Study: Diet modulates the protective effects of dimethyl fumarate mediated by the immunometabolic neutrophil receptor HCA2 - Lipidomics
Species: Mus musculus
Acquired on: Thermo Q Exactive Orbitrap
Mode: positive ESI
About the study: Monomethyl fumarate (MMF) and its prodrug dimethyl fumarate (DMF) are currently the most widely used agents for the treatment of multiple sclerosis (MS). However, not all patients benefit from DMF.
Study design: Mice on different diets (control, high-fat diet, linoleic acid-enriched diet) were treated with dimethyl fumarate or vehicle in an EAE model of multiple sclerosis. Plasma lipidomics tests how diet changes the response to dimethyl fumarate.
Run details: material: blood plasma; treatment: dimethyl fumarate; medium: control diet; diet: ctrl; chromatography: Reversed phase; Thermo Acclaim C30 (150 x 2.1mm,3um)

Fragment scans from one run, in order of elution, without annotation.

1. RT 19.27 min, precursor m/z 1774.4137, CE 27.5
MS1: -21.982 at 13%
strong (>30%): 923.7140 924.7159 873.7008
medium (5-30%): 1398.7385 874.6973 907.6536 1429.8196 1213.7136 527.2339 262.9511 271.6729 398.5513 194.7341 198.1892 230.3794 177.5842 129.9627 128.0951

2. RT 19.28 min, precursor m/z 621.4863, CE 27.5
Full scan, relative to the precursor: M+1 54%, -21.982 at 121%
strong (>30%): 93.0703 81.0701 67.0548 91.9486 79.0545 83.0859 91.0546 95.0857 121.1014 91.9546 135.1175 311.2586 107.0862 109.1014 368.3498 129.1388 421.2424 69.0704

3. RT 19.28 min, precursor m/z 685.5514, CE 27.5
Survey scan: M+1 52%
strong (>30%): 317.2103 685.5518 91.9538
medium (5-30%): 617.0607 564.7751 128.0119 194.8751 84.8861

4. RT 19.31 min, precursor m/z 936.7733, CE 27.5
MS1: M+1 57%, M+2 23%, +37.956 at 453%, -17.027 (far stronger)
strong (>30%): 91.9500
medium (5-30%): 135.9845 581.7451 443.9689 149.1766 154.8916

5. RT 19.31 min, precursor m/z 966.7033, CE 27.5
strong (>30%): 91.9515
medium (5-30%): 382.9258 754.5982 230.8610 273.1575

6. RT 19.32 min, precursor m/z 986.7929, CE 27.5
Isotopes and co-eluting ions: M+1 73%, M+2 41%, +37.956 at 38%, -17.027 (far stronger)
strong (>30%): 91.9531 91.9469 901.7208
medium (5-30%): 488.1652 453.2639 171.1500 233.0365

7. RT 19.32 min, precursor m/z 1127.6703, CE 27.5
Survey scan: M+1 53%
strong (>30%): 91.9523 158.9653 90.9766 226.9536
medium (5-30%): 309.2808 316.9268 513.2555

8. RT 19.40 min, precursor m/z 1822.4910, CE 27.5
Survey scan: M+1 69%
strong (>30%): 597.4908 599.5045 337.2747 623.5081
medium (5-30%): 600.5088 203.1799 133.1013 647.5077 598.4879 149.1325 147.1175 624.5117 263.2383 269.2272 131.0855 161.1326 1252.5173 696.2744

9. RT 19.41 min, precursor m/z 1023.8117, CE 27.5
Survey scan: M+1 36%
strong (>30%): 91.9542 81.0703 95.0861 105.0700 93.0701 107.0860 91.0547 91.9482 79.0545 131.0864 119.0861 184.0740 879.5944 796.4141 121.1015 394.7737 662.9459 363.9462

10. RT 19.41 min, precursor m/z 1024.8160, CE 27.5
strong (>30%): 91.9502
medium (5-30%): 856.3239 311.9860 216.8470

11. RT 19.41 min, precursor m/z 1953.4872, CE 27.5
strong (>30%): 949.7393 1025.7584 1026.7756 664.8527 950.7286 374.2569 282.5242 412.1593 343.1413 307.2936 175.1121
medium (5-30%): 201.4908 186.2591

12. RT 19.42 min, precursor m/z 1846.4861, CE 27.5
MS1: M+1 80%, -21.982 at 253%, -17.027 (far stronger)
strong (>30%): 1694.1609 1327.4641 573.4769 636.3718 176.8079 340.8488 230.0086 156.0312 165.9759 131.5206 160.6140 128.3555 166.2153
